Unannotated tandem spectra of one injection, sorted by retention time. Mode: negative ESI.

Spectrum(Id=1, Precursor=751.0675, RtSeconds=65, ions=[(303.225, 4), (304.229, 4), (305.244, 4), (353.036, 4), (353.055, 4), (375.031, 89), (376.039, 4), (479.279, 4), (751.069, 100)])

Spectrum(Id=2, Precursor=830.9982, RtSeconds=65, ions=[(129.056, 42), (353.036, 28), (375.017, 42), (375.042, 42), (454.958, 93), (476.919, 14), (527.045, 14), (527.068, 14), (679.109, 14), (686.559, 14), (687.539, 70), (729.048, 14), (729.090, 100), (729.105, 28), (730.080, 14), (750.969, 14), (751.050, 83), (751.084, 42), (751.504, 14), (751.535, 28), (752.047, 14), (756.570, 28), (757.583, 14)])

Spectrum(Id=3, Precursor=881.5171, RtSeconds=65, ions=[(180.820, 33), (353.039, 33), (454.946, 33), (454.973, 33), (687.521, 33), (687.554, 33), (756.516, 33), (830.607, 33), (831.580, 33), (831.604, 67), (831.632, 67), (881.528, 100)])

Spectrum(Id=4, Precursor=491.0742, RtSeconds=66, ions=[(78.918, 10), (80.916, 17), (129.055, 12), (160.847, 5), (182.825, 4), (184.821, 4), (187.017, 5), (281.102, 8), (353.050, 81), (371.064, 8), (375.029, 100)])

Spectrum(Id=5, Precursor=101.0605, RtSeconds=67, ions=[(41.998, 100), (83.931, 100), (84.953, 100), (101.059, 50)])

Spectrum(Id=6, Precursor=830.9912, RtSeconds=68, ions=[(115.037, 7), (129.052, 33), (202.909, 7), (281.241, 7), (301.222, 7), (327.223, 7), (353.016, 7), (353.042, 26), (353.068, 20), (354.035, 7), (375.023, 44), (375.048, 7), (377.018, 7), (454.956, 94), (455.948, 7), (476.932, 13), (527.062, 26), (687.525, 59), (720.469, 13), (729.072, 100), (730.073, 13), (751.081, 92), (751.108, 13), (752.071, 20), (756.540, 13), (756.583, 20), (757.538, 13), (831.001, 13)])

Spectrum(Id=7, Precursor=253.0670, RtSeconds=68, ions=[(41.998, 50), (80.917, 100), (97.061, 50), (115.040, 100), (115.053, 50), (129.058, 100), (137.011, 50), (151.077, 50), (157.124, 100), (171.134, 100), (171.836, 50), (207.130, 50), (209.158, 100)])

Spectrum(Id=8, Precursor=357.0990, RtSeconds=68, ions=[(59.015, 31), (61.986, 10), (78.918, 31), (79.959, 100), (80.914, 10), (80.965, 21), (81.950, 10), (94.043, 31), (115.035, 10), (129.058, 21), (157.976, 10), (163.064, 10), (227.022, 21), (229.042, 10), (233.156, 42), (243.025, 21), (277.136, 10), (299.002, 10), (329.048, 10)])

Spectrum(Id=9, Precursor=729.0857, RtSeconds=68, ions=[(353.044, 100), (354.051, 7), (375.023, 13), (729.082, 61)])

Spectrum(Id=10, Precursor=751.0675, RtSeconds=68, ions=[(353.047, 79), (354.051, 4), (354.062, 5), (375.031, 100), (376.031, 4), (729.037, 4), (729.079, 21), (751.069, 56)])

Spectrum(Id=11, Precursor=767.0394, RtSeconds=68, ions=[(303.225, 8), (304.231, 6), (353.044, 6), (375.026, 100), (376.031, 8), (390.999, 11), (454.949, 6), (456.942, 8), (456.954, 6), (717.519, 8), (717.549, 6), (751.042, 6), (751.077, 14), (751.096, 6), (767.046, 36)])

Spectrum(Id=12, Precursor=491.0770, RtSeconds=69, ions=[(59.017, 4), (78.921, 7), (80.919, 5), (129.053, 5), (160.843, 4), (353.047, 83), (354.051, 5), (371.056, 8), (375.032, 100), (376.028, 5)])

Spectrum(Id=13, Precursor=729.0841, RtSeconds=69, ions=[(353.047, 100), (354.049, 6), (375.023, 11), (729.079, 51)])

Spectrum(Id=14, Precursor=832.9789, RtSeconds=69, ions=[(129.055, 17), (353.047, 100), (354.051, 7), (375.029, 10), (376.036, 3), (456.951, 16), (687.540, 5), (688.524, 7), (688.554, 5), (689.527, 3), (729.083, 69), (729.538, 3), (730.085, 7), (730.115, 5), (731.084, 3), (731.122, 3), (751.058, 10), (751.105, 5), (753.047, 3), (753.062, 3), (753.101, 5), (758.594, 3), (773.024, 18)])

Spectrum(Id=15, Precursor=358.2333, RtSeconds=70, ions=[(59.014, 59), (60.016, 8), (61.987, 16), (78.921, 25), (79.955, 100), (80.916, 16), (81.957, 25), (93.032, 8), (138.030, 8), (166.089, 8), (176.062, 8), (180.814, 8), (182.827, 8), (230.043, 8), (232.139, 8), (234.160, 25), (237.214, 8), (237.998, 8), (245.027, 8), (253.242, 8), (264.034, 8), (273.044, 8), (274.083, 8), (280.249, 16), (280.264, 41), (282.994, 8), (284.049, 8), (299.007, 16)])

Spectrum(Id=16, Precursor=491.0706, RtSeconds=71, ions=[(80.918, 3), (129.055, 4), (187.015, 5), (281.102, 6), (353.045, 77), (354.051, 3), (371.059, 5), (375.029, 100), (376.034, 3)])

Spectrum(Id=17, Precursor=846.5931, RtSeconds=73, ions=[(61.985, 7), (115.039, 63), (116.048, 7), (116.930, 7), (129.057, 61), (281.245, 14), (282.255, 7), (353.048, 18), (375.024, 14), (454.953, 18), (456.963, 7), (673.461, 7), (702.506, 11), (702.525, 7), (702.551, 7), (716.515, 18), (716.538, 14), (716.560, 7), (729.068, 11), (729.106, 7), (731.122, 7), (750.551, 11), (752.573, 11), (767.035, 37), (771.576, 14), (772.583, 100), (794.582, 11), (846.592, 82)])

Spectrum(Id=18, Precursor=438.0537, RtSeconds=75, ions=[(353.045, 100), (354.049, 5), (375.029, 17)])

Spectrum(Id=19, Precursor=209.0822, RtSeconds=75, ions=[(59.015, 52), (61.991, 52), (78.922, 100), (79.954, 52), (80.918, 52), (80.965, 52), (105.951, 52), (105.957, 52), (121.025, 52), (123.051, 52), (123.977, 52), (127.895, 52), (129.050, 52), (137.063, 52), (138.018, 52), (166.046, 52)])

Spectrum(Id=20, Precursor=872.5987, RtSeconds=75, ions=[(115.039, 60), (129.060, 100), (141.016, 40), (225.144, 21), (281.245, 21), (699.474, 21), (728.439, 21), (728.541, 21), (742.488, 21), (742.507, 40), (742.530, 21), (743.522, 21), (752.083, 21), (753.032, 21), (770.557, 21), (781.490, 21), (798.607, 79), (798.627, 40)])

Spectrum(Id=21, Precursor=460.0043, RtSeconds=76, ions=[(78.918, 5), (356.058, 8), (375.029, 100), (376.031, 3)])

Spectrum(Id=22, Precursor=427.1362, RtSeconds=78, ions=[(59.014, 6), (61.987, 8), (79.960, 4), (80.918, 6), (115.041, 4), (129.056, 15), (211.103, 6), (227.096, 15), (273.097, 4), (280.306, 4), (339.141, 6), (349.324, 31), (353.050, 100), (354.054, 7), (355.152, 5), (381.310, 4), (391.002, 98), (392.000, 11), (393.306, 6)])

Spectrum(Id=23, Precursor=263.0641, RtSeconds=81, ions=[(42.001, 17), (61.989, 9), (111.023, 100), (129.053, 9)])

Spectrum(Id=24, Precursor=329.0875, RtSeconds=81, ions=[(61.990, 25), (89.028, 75), (111.022, 100), (111.027, 25), (221.144, 25), (293.199, 25)])

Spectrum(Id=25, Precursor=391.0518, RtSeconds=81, ions=[(59.014, 50), (61.986, 25), (74.004, 25), (74.009, 25), (79.949, 25), (129.053, 50), (171.058, 25), (176.004, 25), (192.035, 25), (192.048, 75), (227.018, 25), (241.075, 50), (243.080, 50), (251.075, 25), (255.227, 50), (255.238, 25), (271.074, 100), (271.222, 25), (289.104, 25), (327.017, 25), (327.045, 50), (329.213, 25)])

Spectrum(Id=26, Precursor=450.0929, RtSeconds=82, ions=[(61.988, 18), (78.920, 9), (79.955, 9), (96.961, 9), (114.038, 9), (129.053, 27), (169.103, 27), (174.067, 9), (192.044, 36), (199.009, 9), (243.008, 18), (250.043, 9), (271.072, 9), (281.090, 9), (282.236, 9), (287.136, 18), (289.104, 18), (327.030, 9), (352.039, 9), (353.039, 9), (375.026, 27), (375.050, 9), (376.022, 9), (378.263, 9), (390.999, 100), (391.992, 18)])

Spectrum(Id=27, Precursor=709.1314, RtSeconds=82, ions=[(78.916, 12), (129.055, 12), (353.042, 24), (375.031, 100), (376.012, 12), (659.502, 36), (659.520, 24)])

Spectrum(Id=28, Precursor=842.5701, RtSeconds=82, ions=[(61.991, 25), (111.019, 75), (112.025, 25), (281.245, 25), (353.050, 50), (354.048, 50), (375.015, 25), (375.039, 75), (768.530, 50), (768.553, 100), (769.543, 25), (792.503, 25), (792.554, 50), (793.531, 25)])

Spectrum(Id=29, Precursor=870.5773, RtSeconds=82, ions=[(41.999, 5), (111.022, 100), (353.031, 5), (375.029, 11), (744.576, 5), (751.066, 11), (767.038, 5), (768.522, 5), (768.580, 11), (774.517, 5), (789.018, 5), (792.538, 5), (796.582, 11), (796.598, 5), (818.532, 5), (842.602, 5), (852.985, 5), (870.590, 11)])

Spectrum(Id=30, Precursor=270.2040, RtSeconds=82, ions=[(41.999, 60), (61.986, 20), (61.995, 40), (80.916, 60), (102.029, 20), (116.926, 40), (117.929, 100), (122.020, 20), (135.945, 20), (209.188, 60), (226.221, 20), (252.183, 20), (253.175, 80), (270.205, 40)])

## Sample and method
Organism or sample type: Homo sapiens
Acquired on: ABI Sciex 6600 TripleTOF
Strain: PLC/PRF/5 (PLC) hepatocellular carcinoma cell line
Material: Cultured cells
Genotype: circLARP2 knockout
Run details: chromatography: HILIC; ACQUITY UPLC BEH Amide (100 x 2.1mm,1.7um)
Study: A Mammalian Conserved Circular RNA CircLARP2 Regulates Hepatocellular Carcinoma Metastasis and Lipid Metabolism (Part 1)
